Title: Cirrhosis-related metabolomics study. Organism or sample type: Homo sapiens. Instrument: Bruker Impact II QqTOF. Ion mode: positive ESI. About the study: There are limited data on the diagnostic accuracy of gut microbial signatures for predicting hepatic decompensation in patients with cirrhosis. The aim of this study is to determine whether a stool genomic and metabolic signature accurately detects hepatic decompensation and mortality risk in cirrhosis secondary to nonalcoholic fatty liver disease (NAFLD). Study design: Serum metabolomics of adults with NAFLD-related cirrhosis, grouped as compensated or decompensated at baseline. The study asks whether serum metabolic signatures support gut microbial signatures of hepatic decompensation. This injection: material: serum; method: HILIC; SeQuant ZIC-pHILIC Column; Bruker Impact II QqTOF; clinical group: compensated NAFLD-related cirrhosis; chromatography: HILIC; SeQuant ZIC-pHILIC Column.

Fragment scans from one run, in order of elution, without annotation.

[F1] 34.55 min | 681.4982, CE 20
607.394 (193), 663.454 (999), 664.460 (448), 665.460 (125)

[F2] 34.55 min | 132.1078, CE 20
86.096 (999)

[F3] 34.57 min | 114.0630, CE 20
70.065 (755), 114.066 (999)

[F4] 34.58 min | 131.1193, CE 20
86.096 (999), 89.070 (202), 131.119 (182)

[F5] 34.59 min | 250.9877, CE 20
196.966 (482), 223.976 (871), 241.987 (999), 250.988 (483)

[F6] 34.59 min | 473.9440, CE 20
464.958 (999)

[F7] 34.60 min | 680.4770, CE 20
607.392 (164), 608.397 (80), 663.454 (999), 664.456 (408), 665.460 (132)

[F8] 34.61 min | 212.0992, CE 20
212.095 (999)

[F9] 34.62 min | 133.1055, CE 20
86.096 (999)

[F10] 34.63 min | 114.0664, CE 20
70.065 (613), 114.066 (999)

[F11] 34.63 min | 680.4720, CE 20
607.395 (209), 608.393 (81), 663.454 (999), 664.459 (526), 665.458 (147)

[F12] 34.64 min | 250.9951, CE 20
196.965 (832), 223.977 (999), 241.987 (665)

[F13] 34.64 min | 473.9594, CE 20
464.955 (999), 473.958 (967)

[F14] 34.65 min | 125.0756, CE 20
125.071 (999)

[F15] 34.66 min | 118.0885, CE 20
70.065 (108), 72.081 (999)

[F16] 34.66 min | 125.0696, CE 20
125.071 (999)

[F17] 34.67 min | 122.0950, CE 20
122.097 (999)

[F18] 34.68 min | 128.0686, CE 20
84.081 (999)

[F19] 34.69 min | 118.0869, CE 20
70.065 (153), 72.081 (999)

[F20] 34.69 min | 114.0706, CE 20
70.064 (880), 114.067 (999)

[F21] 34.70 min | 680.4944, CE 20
607.392 (236), 608.395 (106), 663.455 (999), 664.459 (441), 665.460 (121)

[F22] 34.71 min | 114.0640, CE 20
70.065 (932), 114.066 (999)

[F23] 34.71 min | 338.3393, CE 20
90.055 (737), 338.342 (999)

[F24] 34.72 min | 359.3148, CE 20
163.076 (999)

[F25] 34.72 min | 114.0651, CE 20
70.064 (999), 114.066 (831)

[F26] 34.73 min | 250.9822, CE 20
196.965 (531), 223.976 (999), 241.987 (739)

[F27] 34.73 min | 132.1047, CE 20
86.096 (999), 89.070 (213)

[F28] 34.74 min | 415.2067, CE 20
119.085 (999)

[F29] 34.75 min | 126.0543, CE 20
125.071 (999)

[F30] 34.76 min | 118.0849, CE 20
72.081 (999)
